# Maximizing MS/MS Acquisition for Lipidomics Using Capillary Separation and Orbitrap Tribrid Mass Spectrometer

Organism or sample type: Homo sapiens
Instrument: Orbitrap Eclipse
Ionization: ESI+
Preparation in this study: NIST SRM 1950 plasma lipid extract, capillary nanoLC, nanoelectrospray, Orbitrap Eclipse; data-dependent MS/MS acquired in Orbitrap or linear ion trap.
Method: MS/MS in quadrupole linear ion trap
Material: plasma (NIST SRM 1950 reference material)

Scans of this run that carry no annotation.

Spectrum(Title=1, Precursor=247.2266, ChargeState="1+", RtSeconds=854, mz_values=[42.920, 44.926, 54.942, 56.982, 68.974, 71.017, 81.024, 85.054, 95.041, 97.053, 105.096, 107.080, 108.982, 114.986, 119.019, 123.026, 133.059, 145.025, 146.987, 149.078, 159.183, 162.947, 173.140, 177.081, 190.979, 201.062, 219.077, 229.043], intensity_values=[24, 51, 23, 92, 27, 55, 29, 48, 32, 49, 39, 35, 24, 25, 22, 40, 100, 39, 23, 29, 31, 34, 24, 22, 28, 25, 25, 56])

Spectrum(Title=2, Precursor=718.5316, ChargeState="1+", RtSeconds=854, mz_values=[71.026, 72.992, 80.994, 83.104, 85.036, 87.029, 89.063, 117.065, 123.126, 131.144, 133.070, 146.890, 175.013, 176.980, 202.147, 220.998, 265.194, 299.159, 367.290, 371.210, 391.161, 393.154, 437.004, 459.290, 503.225, 526.354, 543.450, 618.444], intensity_values=[35, 3, 5, 17, 47, 15, 97, 5, 6, 10, 100, 3, 3, 35, 8, 10, 4, 3, 4, 8, 4, 4, 4, 4, 14, 4, 4, 5])

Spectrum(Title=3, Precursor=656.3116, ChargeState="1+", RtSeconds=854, mz_values=[337.118, 377.094, 509.157, 544.203, 565.212, 583.169, 583.490, 600.267, 620.808, 621.308, 622.127, 639.382], intensity_values=[1, 1, 16, 1, 100, 4, 3, 2, 1, 85, 1, 7])

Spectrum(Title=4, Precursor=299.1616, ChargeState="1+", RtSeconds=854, mz_values=[54.930, 56.994, 69.056, 71.000, 81.068, 83.036, 95.087, 101.099, 109.106, 111.122, 123.084, 133.069, 135.060, 142.911, 154.994, 159.101, 165.092, 186.989, 198.923, 211.118, 229.095, 239.030, 243.089, 253.113, 257.027, 281.063, 282.755, 283.108], intensity_values=[60, 100, 17, 12, 30, 43, 36, 26, 23, 18, 21, 18, 13, 11, 14, 16, 13, 27, 19, 32, 13, 14, 38, 57, 12, 76, 11, 22])

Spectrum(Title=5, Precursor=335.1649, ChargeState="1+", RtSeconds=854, mz_values=[56.975, 66.998, 69.051, 71.043, 81.022, 83.099, 85.035, 89.033, 91.032, 95.091, 107.145, 108.988, 111.065, 119.032, 121.155, 123.086, 133.048, 134.988, 146.999, 148.989, 165.061, 177.137, 195.021, 202.074, 203.156, 278.958, 293.924, 317.235], intensity_values=[59, 7, 9, 65, 18, 12, 52, 100, 7, 20, 8, 8, 14, 11, 17, 18, 37, 8, 8, 39, 32, 11, 16, 11, 7, 8, 11, 21])

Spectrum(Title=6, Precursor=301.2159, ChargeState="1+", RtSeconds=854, mz_values=[54.980, 56.984, 57.923, 69.021, 95.047, 97.078, 109.045, 113.034, 121.081, 123.028, 131.093, 133.052, 135.131, 147.090, 159.041, 163.066, 173.072, 175.104, 184.856, 187.205, 213.112, 214.995, 241.063, 241.943, 245.021, 254.941, 255.243, 283.129], intensity_values=[23, 49, 17, 31, 43, 17, 51, 18, 20, 24, 33, 91, 18, 40, 34, 25, 100, 26, 17, 41, 24, 27, 26, 44, 64, 29, 36, 73])

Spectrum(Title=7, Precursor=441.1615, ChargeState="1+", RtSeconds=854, mz_values=[56.921, 71.024, 85.047, 88.959, 90.053, 99.046, 102.065, 119.080, 123.090, 127.105, 133.022, 134.028, 153.029, 177.121, 181.093, 183.991, 283.352, 284.005, 309.260, 315.075, 335.219, 346.078, 352.153, 367.186, 381.166, 385.103, 423.230, 424.276], intensity_values=[6, 6, 11, 27, 4, 100, 5, 79, 6, 5, 22, 4, 5, 5, 12, 4, 4, 4, 4, 5, 4, 4, 39, 4, 5, 4, 5, 7])

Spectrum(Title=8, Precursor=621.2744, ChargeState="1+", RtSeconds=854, mz_values=[88.998, 131.029, 133.110, 173.131, 279.094, 336.988, 361.352, 377.074, 393.145, 453.126, 509.230, 564.705, 565.253], intensity_values=[1, 2, 2, 2, 2, 6, 2, 3, 6, 4, 43, 2, 100])

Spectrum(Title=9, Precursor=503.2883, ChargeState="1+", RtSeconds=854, mz_values=[72.957, 80.988, 88.073, 89.061, 102.045, 103.027, 121.044, 123.124, 124.158, 136.039, 148.972, 165.017, 166.971, 168.069, 218.100, 239.064, 281.023, 286.238, 299.049, 301.065, 338.903, 344.764, 358.073, 358.934, 409.068, 415.100, 467.287, 485.218], intensity_values=[3, 3, 39, 18, 4, 4, 15, 18, 15, 100, 9, 54, 9, 8, 6, 4, 8, 11, 37, 6, 4, 6, 5, 10, 17, 10, 6, 10])

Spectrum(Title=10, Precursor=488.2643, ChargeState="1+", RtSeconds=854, mz_values=[68.903, 70.954, 74.070, 88.114, 89.018, 101.112, 107.079, 109.144, 111.009, 119.053, 121.020, 126.845, 127.170, 129.036, 133.034, 135.003, 202.075, 203.192, 281.080, 309.091, 315.971, 327.303, 339.084, 342.110, 347.035, 415.142, 452.256, 470.347], intensity_values=[4, 3, 57, 8, 4, 3, 3, 6, 3, 100, 4, 4, 5, 5, 6, 14, 3, 4, 5, 3, 3, 3, 3, 3, 3, 7, 4, 3])

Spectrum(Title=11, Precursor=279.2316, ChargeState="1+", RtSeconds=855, mz_values=[54.904, 56.965, 58.008, 66.975, 68.918, 70.967, 81.045, 83.054, 95.086, 101.022, 109.088, 110.098, 119.156, 120.057, 121.098, 137.114, 147.062, 149.048, 150.016, 207.157, 221.260, 245.302, 262.162, 263.258], intensity_values=[1, 21, 8, 2, 2, 1, 4, 2, 3, 2, 2, 1, 3, 1, 2, 1, 1, 100, 93, 2, 1, 1, 2, 1])

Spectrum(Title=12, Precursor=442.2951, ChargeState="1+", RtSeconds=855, mz_values=[69.017, 73.000, 74.058, 75.012, 89.018, 91.020, 99.053, 133.045, 137.076, 148.985, 165.168, 167.091, 169.045, 183.095, 203.102, 221.004, 238.992, 279.102, 285.006, 299.061, 301.241, 302.202, 313.246, 331.109, 355.102, 385.085, 425.052, 425.378], intensity_values=[4, 10, 46, 6, 4, 13, 4, 8, 4, 19, 4, 22, 4, 4, 9, 66, 100, 5, 14, 19, 8, 5, 5, 6, 11, 4, 7, 7])

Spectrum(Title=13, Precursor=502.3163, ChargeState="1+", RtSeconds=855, mz_values=[85.036, 87.084, 88.100, 89.009, 92.998, 95.091, 101.110, 102.068, 103.022, 108.003, 119.160, 121.062, 123.008, 130.986, 133.076, 135.120, 177.041, 209.029, 225.204, 291.253, 359.001, 361.227, 373.061, 415.086, 425.216, 443.087, 449.438, 484.277], intensity_values=[3, 4, 100, 7, 4, 3, 4, 6, 5, 2, 23, 4, 3, 2, 13, 4, 3, 2, 2, 3, 2, 17, 4, 2, 2, 2, 3, 5])

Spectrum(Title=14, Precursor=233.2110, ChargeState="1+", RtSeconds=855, mz_values=[44.908, 54.959, 57.007, 58.912, 69.033, 70.980, 81.063, 90.992, 92.965, 95.059, 105.089, 107.088, 109.106, 119.000, 121.005, 123.029, 135.038, 145.080, 149.076, 159.071, 162.979, 172.971, 177.076, 186.986, 205.158, 215.219, 217.060, 218.001], intensity_values=[58, 22, 100, 24, 34, 48, 46, 22, 22, 42, 26, 48, 51, 22, 50, 25, 44, 41, 47, 33, 31, 24, 89, 21, 34, 54, 22, 31])

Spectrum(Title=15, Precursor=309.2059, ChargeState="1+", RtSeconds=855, mz_values=[56.915, 58.944, 68.928, 71.051, 81.113, 82.980, 85.053, 98.983, 109.082, 111.063, 113.100, 116.991, 121.145, 123.039, 133.146, 134.987, 137.042, 165.051, 175.104, 179.098, 197.059, 202.032, 206.988, 221.208, 235.096, 249.092, 253.078, 291.176], intensity_values=[42, 70, 6, 7, 8, 7, 7, 4, 15, 5, 4, 6, 5, 32, 4, 5, 5, 8, 7, 4, 17, 5, 9, 6, 4, 7, 100, 9])

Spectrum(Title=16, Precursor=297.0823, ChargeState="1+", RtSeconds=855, mz_values=[54.926, 57.021, 67.028, 73.047, 81.076, 85.060, 91.033, 95.045, 97.034, 99.087, 109.115, 113.013, 123.115, 133.046, 134.106, 140.168, 150.925, 165.025, 226.091, 227.009, 228.024, 242.236, 252.125, 256.036, 265.923, 280.197, 282.202, 284.002], intensity_values=[32, 80, 30, 48, 48, 38, 37, 50, 28, 37, 32, 24, 28, 36, 47, 28, 28, 22, 75, 54, 25, 51, 27, 34, 33, 57, 93, 100])

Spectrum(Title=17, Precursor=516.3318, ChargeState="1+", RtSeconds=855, mz_values=[85.082, 87.003, 87.935, 90.075, 95.040, 102.118, 102.995, 104.103, 118.112, 119.095, 119.886, 120.919, 123.129, 132.921, 134.117, 135.066, 183.914, 281.213, 311.172, 322.229, 327.212, 355.323, 415.290, 421.936, 427.113, 427.464, 481.345, 498.407], intensity_values=[7, 1, 1, 1, 1, 100, 1, 3, 2, 26, 2, 1, 1, 2, 2, 6, 5, 2, 1, 1, 1, 3, 6, 1, 2, 1, 2, 3])

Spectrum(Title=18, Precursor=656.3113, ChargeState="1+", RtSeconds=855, mz_values=[337.046, 357.077, 371.091, 393.157, 477.304, 501.216, 509.220, 510.184, 538.060, 545.295, 565.235, 566.275, 583.461, 584.308, 621.407, 622.309, 623.091, 639.360, 640.260], intensity_values=[1, 1, 2, 2, 1, 1, 6, 15, 1, 1, 17, 88, 1, 7, 2, 100, 2, 2, 9])

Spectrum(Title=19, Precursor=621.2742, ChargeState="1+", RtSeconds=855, mz_values=[104.022, 133.113, 184.096, 336.872, 337.214, 338.109, 363.113, 376.985, 377.908, 393.169, 394.089, 454.099, 505.129, 508.854, 509.217, 510.160, 565.293, 566.269, 604.323, 605.388], intensity_values=[3, 2, 3, 2, 2, 1, 1, 2, 1, 3, 1, 2, 1, 1, 9, 31, 15, 100, 2, 2])

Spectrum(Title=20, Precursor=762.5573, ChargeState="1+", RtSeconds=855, mz_values=[70.992, 72.966, 83.054, 85.018, 86.993, 89.081, 117.024, 133.050, 142.017, 167.058, 175.123, 177.004, 184.138, 221.184, 300.005, 300.999, 301.359, 335.308, 359.923, 449.383, 450.403, 526.746, 565.184, 617.563, 674.352, 690.335, 716.235, 731.783], intensity_values=[10, 16, 14, 39, 14, 100, 17, 97, 84, 8, 18, 47, 15, 17, 11, 7, 11, 8, 7, 15, 14, 7, 7, 8, 7, 7, 8, 7])

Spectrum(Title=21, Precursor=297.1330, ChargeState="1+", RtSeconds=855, mz_values=[54.929, 56.932, 67.066, 68.934, 71.054, 73.060, 81.106, 83.082, 91.065, 93.018, 95.125, 96.962, 109.119, 111.094, 121.070, 132.996, 135.120, 185.149, 225.066, 225.883, 227.031, 228.983, 241.020, 251.188, 261.244, 279.269, 280.925, 283.031], intensity_values=[39, 46, 14, 25, 18, 38, 43, 15, 28, 13, 25, 23, 21, 15, 28, 77, 17, 15, 40, 17, 100, 15, 66, 14, 14, 33, 61, 78])

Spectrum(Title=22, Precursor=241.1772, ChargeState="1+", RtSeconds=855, mz_values=[54.968, 56.986, 67.059, 68.985, 81.060, 84.060, 85.062, 95.007, 102.040, 105.007, 109.043, 113.122, 117.048, 123.071, 131.127, 141.079, 142.887, 145.022, 148.981, 159.019, 161.013, 173.028, 183.028, 187.079, 197.087, 201.164, 202.170, 214.943], intensity_values=[47, 57, 23, 39, 50, 23, 20, 44, 100, 22, 25, 37, 19, 65, 32, 16, 16, 56, 17, 36, 27, 39, 21, 58, 15, 34, 41, 22])

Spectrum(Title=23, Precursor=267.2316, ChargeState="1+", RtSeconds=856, mz_values=[55.000, 56.977, 71.045, 81.092, 85.022, 95.110, 97.030, 98.978, 101.018, 107.080, 109.071, 111.142, 119.067, 121.033, 123.165, 133.139, 135.164, 137.166, 147.030, 149.078, 151.065, 155.022, 179.188, 197.028, 207.180, 211.089, 225.047, 249.013], intensity_values=[17, 50, 12, 21, 12, 39, 20, 100, 8, 11, 21, 9, 10, 13, 21, 16, 11, 16, 12, 13, 13, 11, 9, 13, 13, 16, 21, 16])

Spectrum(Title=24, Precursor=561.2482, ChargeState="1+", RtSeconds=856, mz_values=[101.964, 108.998, 110.879, 119.015, 123.066, 133.156, 135.055, 142.116, 181.178, 183.971, 191.122, 236.136, 243.012, 277.123, 301.028, 323.154, 357.140, 373.323, 374.785, 377.404, 395.085, 410.922, 427.166, 479.540, 487.317, 501.383, 509.089, 543.277], intensity_values=[2, 2, 3, 18, 5, 100, 2, 4, 2, 2, 2, 2, 5, 2, 2, 2, 4, 2, 2, 2, 2, 2, 2, 2, 2, 2, 2, 3])

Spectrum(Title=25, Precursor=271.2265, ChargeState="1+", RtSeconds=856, mz_values=[55.041, 56.919, 57.934, 71.004, 72.015, 81.062, 82.980, 85.038, 87.991, 95.023, 96.099, 98.137, 104.074, 107.019, 109.095, 110.072, 122.057, 123.034, 125.109, 127.109, 135.143, 163.054, 164.040, 197.999, 209.188, 215.939, 230.076, 254.255], intensity_values=[41, 100, 86, 48, 32, 88, 82, 41, 39, 68, 30, 49, 38, 41, 78, 40, 36, 38, 30, 34, 46, 36, 47, 32, 33, 34, 28, 75])

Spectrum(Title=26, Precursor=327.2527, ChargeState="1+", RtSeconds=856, mz_values=[67.030, 68.997, 71.052, 80.951, 83.102, 85.048, 98.930, 109.030, 121.121, 127.061, 131.000, 133.051, 137.086, 149.126, 153.023, 170.940, 175.090, 214.870, 215.199, 227.041, 229.111, 233.043, 250.997, 267.199, 271.138, 291.101, 308.972, 309.295], intensity_values=[11, 9, 5, 5, 6, 8, 100, 10, 5, 5, 7, 6, 7, 5, 14, 9, 18, 7, 10, 12, 9, 33, 9, 8, 34, 5, 14, 8])

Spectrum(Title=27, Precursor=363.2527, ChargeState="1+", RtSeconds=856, mz_values=[57.040, 58.005, 81.002, 84.121, 98.997, 102.055, 121.139, 123.135, 143.025, 144.957, 149.002, 158.956, 184.181, 193.190, 202.140, 202.938, 216.103, 216.914, 227.119, 245.183, 251.042, 285.248, 303.247, 307.234, 312.924, 324.191, 327.330, 345.166], intensity_values=[43, 8, 29, 19, 8, 38, 9, 52, 54, 14, 100, 7, 20, 15, 63, 11, 30, 7, 8, 7, 27, 12, 7, 15, 7, 8, 7, 15])

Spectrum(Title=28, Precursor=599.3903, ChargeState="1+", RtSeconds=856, mz_values=[84.085, 85.999, 102.125, 123.031, 143.109, 166.095, 183.851, 184.157, 184.901, 215.080, 216.107, 233.191, 298.172, 301.224, 321.314, 326.849, 334.926, 360.069, 375.262, 385.210, 414.179, 416.331, 418.233, 543.215, 553.181, 553.512, 571.216, 581.290], intensity_values=[33, 22, 44, 61, 13, 21, 30, 100, 25, 14, 78, 15, 71, 14, 37, 15, 30, 13, 21, 48, 14, 13, 14, 43, 17, 14, 17, 32])

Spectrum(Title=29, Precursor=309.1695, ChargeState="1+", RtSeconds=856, mz_values=[58.999, 69.011, 71.036, 81.005, 85.117, 95.026, 107.005, 109.110, 111.102, 121.095, 123.058, 132.986, 135.035, 136.991, 138.970, 149.116, 150.931, 165.090, 167.164, 175.211, 179.038, 197.065, 207.102, 213.057, 221.071, 249.088, 253.057, 291.188], intensity_values=[78, 5, 6, 6, 8, 10, 6, 10, 4, 8, 33, 5, 5, 5, 4, 5, 7, 9, 4, 5, 7, 20, 12, 4, 5, 8, 100, 12])

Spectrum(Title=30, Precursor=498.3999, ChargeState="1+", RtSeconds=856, mz_values=[58.946, 71.017, 81.038, 84.036, 85.034, 89.053, 102.080, 104.080, 123.105, 130.057, 133.003, 146.047, 177.081, 184.072, 202.184, 216.190, 283.108, 284.017, 284.877, 356.655, 426.267, 426.849, 427.365, 445.255, 450.344, 464.917, 480.306, 481.327], intensity_values=[24, 35, 23, 24, 69, 100, 89, 71, 43, 34, 92, 21, 45, 75, 37, 23, 44, 29, 28, 36, 21, 48, 25, 46, 28, 22, 46, 23])

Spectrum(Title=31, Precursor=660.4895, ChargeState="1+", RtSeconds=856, mz_values=[85.035, 86.940, 89.055, 101.972, 117.020, 133.101, 177.196, 208.265, 212.173, 229.241, 247.050, 255.041, 273.324, 284.802, 341.280, 408.287, 498.251, 508.613, 515.908, 540.291, 541.964, 559.466, 566.350, 574.964, 588.623, 601.213, 623.412, 643.465], intensity_values=[25, 16, 100, 20, 9, 79, 14, 12, 13, 11, 10, 11, 21, 19, 10, 11, 9, 10, 12, 9, 10, 9, 14, 9, 9, 9, 19, 18])

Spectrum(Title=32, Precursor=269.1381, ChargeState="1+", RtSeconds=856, mz_values=[54.918, 55.957, 57.031, 69.000, 70.008, 70.923, 81.082, 83.036, 84.027, 88.067, 95.046, 97.106, 98.987, 100.039, 109.007, 110.139, 111.150, 122.078, 124.114, 135.035, 138.143, 158.181, 175.009, 192.146, 196.050, 214.185, 224.074, 228.181], intensity_values=[53, 20, 64, 48, 18, 42, 48, 44, 21, 19, 45, 20, 100, 57, 38, 25, 19, 21, 22, 15, 23, 64, 14, 23, 15, 23, 19, 24])

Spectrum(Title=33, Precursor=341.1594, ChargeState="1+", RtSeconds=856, mz_values=[54.973, 57.006, 66.998, 69.064, 71.073, 72.950, 75.003, 81.007, 85.052, 91.025, 93.003, 95.072, 97.058, 99.079, 109.107, 122.978, 175.032, 177.023, 224.944, 229.061, 277.067, 281.279, 285.166, 305.148, 323.166, 324.267, 324.888, 325.282], intensity_values=[10, 8, 7, 8, 7, 100, 6, 11, 7, 88, 5, 18, 11, 61, 7, 6, 5, 9, 5, 7, 5, 6, 20, 12, 19, 5, 30, 7])

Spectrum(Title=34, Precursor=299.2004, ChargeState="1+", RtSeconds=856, mz_values=[54.896, 56.964, 67.044, 69.024, 70.986, 81.057, 83.055, 95.075, 97.078, 99.013, 101.007, 109.091, 111.134, 123.067, 133.004, 159.090, 161.039, 165.013, 187.016, 197.114, 199.077, 211.193, 229.076, 243.135, 253.191, 281.060, 283.102, 285.075], intensity_values=[45, 100, 15, 23, 17, 22, 44, 36, 13, 21, 22, 27, 14, 28, 19, 16, 13, 13, 32, 14, 24, 32, 13, 40, 67, 96, 35, 13])

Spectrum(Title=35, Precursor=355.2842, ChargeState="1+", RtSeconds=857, mz_values=[54.950, 57.011, 69.015, 72.970, 81.025, 83.053, 85.095, 91.033, 97.037, 101.070, 106.986, 109.016, 119.029, 121.106, 123.065, 149.098, 150.981, 165.069, 174.956, 199.090, 221.160, 249.282, 267.114, 268.933, 277.225, 285.014, 319.225, 337.265], intensity_values=[12, 39, 10, 67, 8, 14, 14, 65, 11, 10, 8, 10, 17, 9, 9, 12, 7, 9, 9, 26, 10, 14, 12, 12, 7, 100, 10, 9])

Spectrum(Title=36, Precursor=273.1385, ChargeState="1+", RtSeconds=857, mz_values=[56.992, 85.078, 95.078, 105.086, 109.010, 121.030, 123.118, 133.033, 135.103, 147.034, 149.007, 157.112, 159.061, 163.025, 166.990, 175.072, 180.039, 181.121, 185.051, 199.076, 201.156, 203.014, 215.249, 217.044, 227.121, 231.074, 240.181, 255.195], intensity_values=[6, 5, 8, 5, 10, 5, 5, 8, 5, 6, 11, 7, 5, 5, 14, 5, 15, 8, 6, 10, 4, 4, 6, 6, 5, 5, 6, 100])

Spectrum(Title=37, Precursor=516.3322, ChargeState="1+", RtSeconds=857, mz_values=[80.973, 85.119, 102.098, 119.145, 120.111, 123.046, 136.090, 159.132, 184.118, 202.077, 221.039, 224.959, 239.143, 284.176, 284.779, 285.173, 291.299, 301.165, 379.352, 384.829, 391.830, 419.248, 423.091, 426.509, 450.250, 485.313, 486.211, 499.323], intensity_values=[7, 8, 100, 36, 10, 24, 9, 6, 7, 22, 13, 13, 15, 11, 19, 12, 6, 9, 12, 6, 7, 6, 6, 7, 7, 12, 6, 11])

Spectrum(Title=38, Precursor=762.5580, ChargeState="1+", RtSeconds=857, mz_values=[71.026, 89.040, 96.868, 99.014, 133.027, 134.006, 142.033, 143.095, 174.833, 175.144, 183.930, 201.040, 202.133, 307.098, 355.128, 357.142, 369.261, 371.158, 371.681, 429.027, 449.160, 469.205, 565.260, 635.191, 661.358, 703.541, 719.674, 724.286], intensity_values=[35, 47, 13, 12, 100, 25, 54, 19, 12, 12, 21, 40, 17, 18, 16, 13, 15, 25, 17, 14, 26, 26, 19, 21, 36, 12, 14, 13])

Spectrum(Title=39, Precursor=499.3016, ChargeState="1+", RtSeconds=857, mz_values=[58.970, 70.953, 80.945, 83.052, 83.971, 85.086, 88.992, 102.081, 119.084, 123.075, 125.147, 133.057, 159.115, 164.919, 185.153, 195.051, 202.159, 216.126, 250.091, 284.158, 285.196, 313.218, 342.049, 391.723, 439.194, 450.750, 455.295, 481.310], intensity_values=[9, 9, 19, 33, 11, 22, 12, 15, 39, 88, 21, 20, 9, 9, 10, 73, 11, 21, 8, 9, 10, 100, 25, 11, 16, 8, 10, 12])

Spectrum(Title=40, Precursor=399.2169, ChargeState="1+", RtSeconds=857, mz_values=[54.922, 56.960, 58.966, 59.987, 71.053, 81.113, 83.094, 85.009, 85.960, 98.893, 101.096, 102.053, 111.042, 119.050, 123.096, 124.981, 128.998, 133.023, 142.994, 199.057, 202.064, 213.010, 243.089, 255.094, 285.179, 299.152, 340.180, 381.259], intensity_values=[25, 51, 6, 2, 3, 2, 32, 24, 5, 9, 31, 2, 5, 18, 3, 5, 5, 2, 19, 100, 4, 6, 4, 2, 2, 37, 2, 2])

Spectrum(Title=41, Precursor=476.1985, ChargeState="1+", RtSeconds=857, mz_values=[81.069, 102.124, 123.097, 149.006, 166.990, 184.142, 202.136, 222.155, 224.995, 226.041, 227.083, 228.052, 239.126, 241.178, 242.115, 284.255, 285.170, 296.050, 297.164, 298.035, 300.960, 302.093, 334.761, 372.090, 384.694, 385.154, 405.327, 445.975], intensity_values=[14, 36, 51, 15, 28, 40, 100, 21, 20, 19, 31, 19, 16, 29, 28, 43, 37, 16, 17, 35, 25, 17, 39, 42, 19, 16, 18, 24])

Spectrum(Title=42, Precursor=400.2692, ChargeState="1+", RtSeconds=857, mz_values=[54.944, 56.977, 57.960, 59.960, 71.035, 84.091, 85.122, 86.038, 88.091, 98.993, 100.997, 102.048, 111.057, 119.072, 123.117, 129.072, 133.039, 143.073, 165.192, 198.999, 200.004, 239.128, 249.134, 267.070, 277.190, 295.109, 299.022, 300.141], intensity_values=[35, 68, 19, 13, 13, 22, 22, 11, 44, 12, 32, 31, 11, 23, 12, 9, 11, 13, 10, 100, 54, 7, 15, 9, 10, 13, 22, 26])

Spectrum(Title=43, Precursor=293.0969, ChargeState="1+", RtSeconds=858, mz_values=[56.998, 58.923, 69.073, 71.020, 81.057, 85.058, 95.063, 97.116, 101.068, 107.125, 109.110, 111.035, 119.061, 121.058, 123.031, 135.056, 144.905, 149.019, 163.080, 165.049, 197.089, 201.117, 205.105, 219.020, 237.029, 247.199, 257.325, 275.048], intensity_values=[4, 1, 1, 2, 2, 2, 2, 2, 11, 1, 2, 1, 2, 2, 100, 2, 2, 9, 2, 1, 14, 1, 1, 1, 3, 2, 3, 3])

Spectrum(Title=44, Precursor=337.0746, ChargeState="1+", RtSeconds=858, mz_values=[57.013, 58.951, 66.960, 69.006, 71.038, 81.042, 83.020, 85.044, 87.012, 93.077, 95.078, 109.129, 120.992, 123.083, 125.056, 137.060, 149.085, 151.065, 161.024, 163.045, 191.060, 193.099, 209.151, 221.072, 249.162, 277.157, 281.189, 319.087], intensity_values=[49, 32, 30, 51, 25, 28, 90, 31, 43, 25, 59, 67, 29, 56, 35, 42, 26, 26, 26, 31, 32, 29, 22, 73, 45, 74, 100, 65])

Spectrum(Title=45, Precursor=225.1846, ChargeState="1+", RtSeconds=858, mz_values=[52.974, 56.960, 67.063, 68.985, 71.098, 79.061, 81.014, 83.093, 85.001, 95.047, 97.058, 98.991, 105.024, 107.126, 119.029, 120.972, 123.048, 137.060, 147.083, 149.112, 151.003, 165.038, 169.099, 179.125, 183.101, 197.058, 207.072, 208.968], intensity_values=[4, 18, 5, 14, 6, 31, 100, 8, 4, 14, 8, 6, 89, 4, 4, 4, 7, 4, 19, 4, 6, 3, 5, 4, 6, 8, 7, 6])

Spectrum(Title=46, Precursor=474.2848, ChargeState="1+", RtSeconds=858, mz_values=[56.919, 59.897, 88.979, 119.038, 121.041, 125.164, 127.118, 133.095, 135.118, 146.939, 165.082, 177.038, 191.153, 195.027, 203.128, 215.983, 219.189, 249.072, 263.117, 271.253, 314.976, 316.173, 359.121, 377.338, 415.305, 456.416, 457.314, 474.284], intensity_values=[14, 19, 37, 72, 12, 5, 11, 40, 13, 5, 28, 9, 5, 6, 5, 6, 11, 10, 30, 6, 7, 5, 20, 6, 6, 5, 24, 100])

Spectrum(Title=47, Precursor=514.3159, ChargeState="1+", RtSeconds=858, mz_values=[57.072, 83.037, 88.958, 95.010, 100.134, 100.977, 102.011, 104.056, 119.158, 134.879, 175.038, 177.114, 179.182, 202.148, 208.122, 217.174, 227.166, 284.837, 310.131, 335.249, 371.780, 407.242, 415.353, 443.337, 455.268, 461.140, 461.458, 496.221], intensity_values=[3, 4, 5, 3, 100, 3, 7, 7, 27, 3, 3, 5, 3, 3, 3, 4, 3, 6, 19, 4, 3, 9, 5, 10, 6, 4, 4, 6])

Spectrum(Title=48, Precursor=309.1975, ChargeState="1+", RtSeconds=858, mz_values=[54.995, 57.069, 57.970, 58.963, 59.947, 68.989, 83.066, 83.992, 84.939, 95.099, 97.088, 101.064, 102.114, 107.089, 109.031, 110.888, 123.068, 144.915, 149.035, 198.157, 202.014, 219.181, 246.911, 247.238, 250.024, 253.221, 254.146, 265.050], intensity_values=[9, 52, 14, 61, 14, 19, 19, 10, 12, 18, 26, 100, 12, 15, 22, 9, 37, 17, 35, 13, 15, 16, 16, 13, 39, 23, 58, 20])

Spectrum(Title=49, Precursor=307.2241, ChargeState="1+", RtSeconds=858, mz_values=[55.005, 56.979, 81.021, 82.957, 93.083, 95.127, 97.121, 99.049, 106.993, 109.084, 111.020, 119.044, 121.038, 123.109, 132.937, 135.052, 145.017, 149.135, 151.026, 195.189, 212.929, 247.137, 251.038, 261.229, 271.140, 288.929, 289.265, 307.224], intensity_values=[7, 8, 11, 6, 5, 12, 11, 8, 6, 11, 5, 6, 32, 8, 8, 10, 6, 11, 6, 5, 13, 8, 20, 8, 7, 7, 8, 100])

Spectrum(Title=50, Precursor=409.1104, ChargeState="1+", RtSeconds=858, mz_values=[81.056, 83.011, 94.940, 97.059, 111.058, 123.158, 149.076, 179.092, 183.143, 187.232, 195.107, 197.102, 225.048, 229.044, 239.195, 245.086, 271.034, 279.116, 293.028, 311.166, 335.084, 349.116, 353.113, 363.269, 367.106, 373.432, 381.069, 391.236], intensity_values=[7, 9, 12, 7, 8, 18, 13, 10, 6, 6, 11, 13, 8, 94, 23, 9, 100, 7, 8, 8, 14, 33, 16, 16, 11, 12, 11, 20])

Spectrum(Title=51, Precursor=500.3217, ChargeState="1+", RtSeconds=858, mz_values=[57.037, 62.025, 74.065, 80.984, 86.075, 93.061, 95.025, 102.108, 106.989, 116.977, 119.032, 121.078, 123.121, 131.051, 133.148, 149.049, 173.059, 195.163, 314.243, 328.387, 353.264, 359.287, 409.236, 429.242, 437.372, 465.224, 482.323, 483.285], intensity_values=[10, 17, 22, 8, 12, 7, 6, 100, 9, 6, 7, 8, 7, 6, 9, 10, 8, 15, 10, 8, 35, 69, 36, 6, 28, 9, 11, 9])
